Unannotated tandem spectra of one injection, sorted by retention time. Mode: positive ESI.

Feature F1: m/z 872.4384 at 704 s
- 81.068 4
- 119.104 100
- 120.088 4
- 135.097 13
- 173.036 6
- 307.243 7
- 437.872 11
- 441.164 17
- 503.318 4
- 538.033 4

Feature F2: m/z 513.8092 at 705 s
- 100.136 38
- 102.088 49
- 202.002 57
- 216.042 76
- 284.241 54
- 284.734 100
- 391.942 59
- 406.749 82
- 468.120 73
- 485.169 34

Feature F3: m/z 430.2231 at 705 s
- 119.084 51
- 120.058 7
- 123.087 12
- 133.028 100
- 134.032 59
- 135.129 12
- 148.963 9
- 216.179 52
- 359.013 8
- 359.963 26

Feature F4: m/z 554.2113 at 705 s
- 222.995 100
- 225.040 48
- 239.965 66
- 240.902 45
- 241.300 38
- 297.048 37
- 299.168 39
- 354.261 37
- 354.909 56
- 373.107 38

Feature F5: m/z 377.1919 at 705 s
- 54.972 57
- 55.968 65
- 84.028 65
- 99.074 52
- 102.076 43
- 107.116 43
- 123.111 100
- 124.064 56
- 202.101 51
- 336.178 95

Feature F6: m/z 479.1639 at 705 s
- 102.070 49
- 123.167 67
- 202.137 100
- 225.951 36
- 226.988 35
- 239.160 33
- 284.731 85
- 302.105 53
- 334.720 39
- 372.127 52

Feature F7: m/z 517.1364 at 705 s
- 85.041 30
- 103.121 96
- 119.012 100
- 120.077 40
- 202.113 29
- 216.136 18
- 221.098 28
- 224.952 18
- 239.093 25
- 284.686 29

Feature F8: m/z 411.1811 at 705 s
- 111.019 22
- 119.016 19
- 121.082 22
- 133.042 100
- 135.131 15
- 212.988 15
- 272.958 19
- 277.171 15
- 327.122 83
- 369.277 24

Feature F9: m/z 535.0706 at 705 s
- 61.941 100
- 149.107 12
- 221.068 12
- 223.071 11
- 225.082 17
- 226.965 8
- 239.131 11
- 439.749 8
- 516.922 8
- 518.156 14

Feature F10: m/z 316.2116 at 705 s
- 54.902 8
- 81.116 8
- 85.057 14
- 102.047 29
- 114.989 7
- 123.047 25
- 159.009 14
- 176.089 30
- 216.153 100
- 316.214 83

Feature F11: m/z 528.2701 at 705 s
- 89.069 3
- 114.015 100
- 119.042 21
- 133.011 5
- 135.150 9
- 510.432 2

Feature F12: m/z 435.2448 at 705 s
- 69.059 7
- 99.046 6
- 119.109 100
- 120.129 90
- 121.088 26
- 135.105 30
- 136.105 30
- 137.090 12
- 418.180 8
- 435.243 42

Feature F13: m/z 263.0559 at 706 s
- 54.931 34
- 68.972 55
- 83.028 61
- 95.123 34
- 113.031 56
- 133.155 100
- 135.144 42
- 164.006 69
- 164.992 45
- 221.064 69

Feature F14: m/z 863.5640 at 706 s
- 169.876 14
- 247.055 19
- 374.025 14
- 437.081 100
- 437.444 58
- 438.153 87
- 438.459 20
- 439.337 83
- 761.781 15
- 763.164 14

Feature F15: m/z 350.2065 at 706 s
- 81.087 11
- 99.028 20
- 123.139 14
- 133.102 27
- 143.059 38
- 146.972 13
- 171.079 100
- 184.110 14
- 202.159 34
- 229.934 19

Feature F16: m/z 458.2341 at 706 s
- 119.054 100
- 121.126 11
- 123.064 13
- 133.065 17
- 135.056 10
- 137.133 11
- 335.388 8
- 357.376 6
- 439.068 15
- 440.265 9

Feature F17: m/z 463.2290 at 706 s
- 91.007 11
- 123.086 13
- 133.072 42
- 149.026 12
- 171.063 11
- 342.890 15
- 358.987 20
- 360.083 14
- 360.975 100
- 431.111 41

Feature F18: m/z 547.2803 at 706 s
- 113.057 4
- 116.102 14
- 119.119 16
- 123.155 7
- 133.017 100
- 134.152 42
- 184.091 6
- 437.041 7
- 453.301 4
- 530.144 9

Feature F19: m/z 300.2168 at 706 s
- 81.077 53
- 86.095 42
- 97.083 30
- 113.021 29
- 215.064 40
- 216.056 32
- 227.135 36
- 241.951 100
- 245.201 34
- 283.156 100

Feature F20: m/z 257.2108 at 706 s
- 54.908 45
- 56.961 77
- 68.926 52
- 85.112 41
- 108.003 100
- 109.105 42
- 121.927 37
- 135.978 89
- 183.034 37
- 187.026 38

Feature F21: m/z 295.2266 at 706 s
- 72.984 26
- 73.977 10
- 91.088 24
- 91.977 9
- 133.081 27
- 133.998 35
- 224.972 50
- 226.028 100
- 226.979 8
- 228.062 17

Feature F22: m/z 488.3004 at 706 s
- 74.061 83
- 119.138 100
- 129.002 3
- 133.045 2
- 135.090 22
- 281.078 3
- 415.187 6
- 488.298 4

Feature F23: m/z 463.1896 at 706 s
- 73.062 13
- 91.053 12
- 123.078 8
- 133.075 9
- 149.053 20
- 329.070 13
- 342.047 22
- 359.004 33
- 359.980 100
- 430.067 38

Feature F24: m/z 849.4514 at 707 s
- 118.999 100
- 119.989 40
- 135.158 22
- 221.089 13
- 239.158 11
- 295.283 9
- 307.167 11
- 417.243 12
- 437.228 29
- 640.112 11

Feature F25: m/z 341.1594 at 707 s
- 54.953 14
- 73.069 45
- 91.002 50
- 99.086 100
- 123.073 3
- 132.924 4
- 161.080 3
- 177.072 19
- 323.130 3
- 324.952 14

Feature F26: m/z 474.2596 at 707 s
- 58.950 5
- 59.959 82
- 119.107 100
- 123.129 4
- 129.084 3
- 133.102 11
- 135.017 16
- 151.077 3
- 281.217 4
- 415.160 9

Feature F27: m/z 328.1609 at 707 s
- 80.939 11
- 98.990 32
- 143.057 15
- 145.086 13
- 196.115 13
- 221.023 94
- 225.066 30
- 234.171 18
- 239.146 100
- 310.123 12

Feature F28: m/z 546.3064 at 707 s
- 80.998 15
- 90.018 26
- 114.065 27
- 132.132 100
- 135.051 36
- 202.149 24
- 227.954 13
- 415.235 24
- 465.210 12
- 528.308 15

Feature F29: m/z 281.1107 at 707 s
- 56.991 20
- 60.943 16
- 68.982 41
- 83.000 16
- 85.031 17
- 91.076 11
- 107.115 64
- 111.020 11
- 119.121 9
- 135.078 100

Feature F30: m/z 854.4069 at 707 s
- 119.115 15
- 133.076 9
- 159.116 4
- 253.220 5
- 305.179 6
- 437.188 38
- 438.115 81
- 439.198 100
- 440.239 28
- 500.416 4

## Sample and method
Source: Homo sapiens
MS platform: Orbitrap Eclipse
This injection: method: MS/MS in quadrupole linear ion trap; material: plasma (NIST SRM 1950 reference material)
Project: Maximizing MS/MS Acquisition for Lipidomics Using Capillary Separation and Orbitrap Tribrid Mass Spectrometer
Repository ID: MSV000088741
